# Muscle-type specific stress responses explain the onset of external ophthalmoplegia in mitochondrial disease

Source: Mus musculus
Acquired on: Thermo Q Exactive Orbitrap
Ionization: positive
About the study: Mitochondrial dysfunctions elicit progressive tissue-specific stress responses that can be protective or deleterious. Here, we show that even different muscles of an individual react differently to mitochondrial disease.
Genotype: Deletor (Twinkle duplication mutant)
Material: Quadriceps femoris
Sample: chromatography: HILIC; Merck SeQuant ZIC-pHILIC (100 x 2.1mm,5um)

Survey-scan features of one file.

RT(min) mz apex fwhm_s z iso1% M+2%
0.12 82.053 1.8e6 13 - - -
0.14 167.154 7.2e5 20 1 10 -
0.42 114.066 1.6e6 15 - - -
0.42 82.053 1.5e6 11 - - -
0.42 139.123 4.9e5 87 - - -
0.42 182.165 3.1e5 74 - - -
0.42 210.197 1.9e5 58 - - -
0.44 193.134 1.7e5 53 - - -
0.50 106.972 1.4e6 18 - - -
0.52 82.053 1.7e6 8 - - -
0.56 128.949 2.7e5 21 - - -
0.68 82.053 1.8e6 7 - - -
0.68 70.065 3.2e5 84 - - -
0.82 118.086 2.2e6 98 - - -
0.82 106.972 2.0e6 23 - - -
0.82 114.066 2.0e6 20 - - -
0.82 82.053 1.9e6 12 - - -
0.82 100.076 6.2e5 79 - - -
0.90 81.045 6.2e5 5 - - -
0.97 106.972 1.6e6 6 - - -
1.01 82.053 1.6e6 13 - - -
1.01 59.061 6.0e5 41 - - -
1.03 106.972 1.7e6 5 - - -
1.03 81.045 6.4e5 14 - - -
1.09 128.958 3.2e5 40 - - -
1.11 61.040 6.3e5 23 - - -
1.23 235.921 2.2e5 66 - - -
1.31 61.040 6.5e5 14 - - -
1.31 224.128 5.4e5 92 - - -
1.31 208.939 5.1e5 62 - - -
1.31 222.113 3.1e5 82 - - -
1.31 358.893 3.0e5 54 - - -
1.31 215.125 2.5e5 88 - - -
1.33 106.972 1.8e6 22 - - -
1.37 128.949 4.1e5 40 - - -
1.39 114.066 2.0e6 36 - - -
1.39 81.045 7.1e5 19 - - -
1.49 275.914 1.7e5 52 - - -
1.51 274.936 8.3e5 83 - - -
1.51 60.045 2.2e5 26 - - -
1.51 144.982 2.0e5 91 - - -
1.55 82.053 1.4e6 5 - - -
1.57 340.882 2.6e6 40 - - -
1.57 318.900 2.2e6 54 - - -
1.57 380.900 1.2e6 56 - - -
1.57 380.875 6.9e5 40 - - -
1.57 128.959 4.0e5 38 - - -
1.57 424.864 3.8e5 40 - - -
1.57 442.901 2.2e5 53 - - -
1.57 632.847 2.0e5 36 - - -
1.57 610.866 1.8e5 40 - - -
1.59 252.928 1.6e6 70 - - -
1.59 212.936 1.5e6 72 - - -
1.59 402.882 8.8e5 57 - - -
1.59 526.884 6.8e5 40 1 8 5
1.59 464.883 6.3e5 53 - - -
1.59 486.865 4.7e5 39 1 6 -
1.59 358.919 4.3e5 43 - - -
1.59 273.167 3.5e5 89 - - -
1.59 446.846 3.1e5 40 - - -
1.59 331.209 2.2e5 41 - - -
1.59 384.296 1.7e5 109 - - -
1.61 61.040 6.4e5 14 - - -
1.63 59.061 5.4e5 9 - - -
1.63 548.865 3.9e5 50 - - -
1.63 570.847 1.7e5 45 - - -
1.65 296.918 2.7e6 66 1 5 -
1.67 129.957 6.2e5 78 - - -
1.68 130.159 8.4e5 45 - - -
1.68 130.958 3.8e5 66 - - -
1.68 323.528 2.0e5 7 3 62 -
1.70 290.189 8.6e5 9 3 52 -
1.70 412.306 3.0e5 8 2 84 -
1.70 324.821 2.9e5 7 - - -
1.70 384.582 1.8e5 7 - - -
1.72 263.684 6.0e5 8 - - -
1.72 292.192 5.9e5 7 2 32 -
1.72 324.621 4.9e5 12 - - -
1.72 292.443 4.9e5 6 - - -
1.72 347.427 4.7e5 8 - - -
1.72 347.227 4.3e5 11 - - -
1.72 435.281 3.4e5 9 - - -
1.72 391.745 3.2e5 7 - - -
1.72 391.494 2.6e5 7 2 56 -
1.72 347.628 2.5e5 6 - - -
1.72 267.785 2.4e5 8 - - -
1.72 682.363 1.7e5 7 - - -
1.72 404.264 1.6e5 5 - - -
1.74 363.238 1.2e6 9 2 23 -
1.74 294.861 7.8e5 9 3 57 -
1.74 434.032 6.0e5 12 - - -
1.74 324.420 4.6e5 11 - - -
1.74 666.368 4.2e5 8 1 36 -
1.74 290.591 3.7e5 7 - - -
1.74 267.985 3.0e5 7 - - -
1.74 290.792 2.8e5 11 - - -
1.74 708.511 2.5e5 7 - - -
1.74 427.265 2.3e5 12 3 75 -
1.74 332.872 1.8e5 5 - - -
1.76 389.254 1.8e6 9 3 57 -
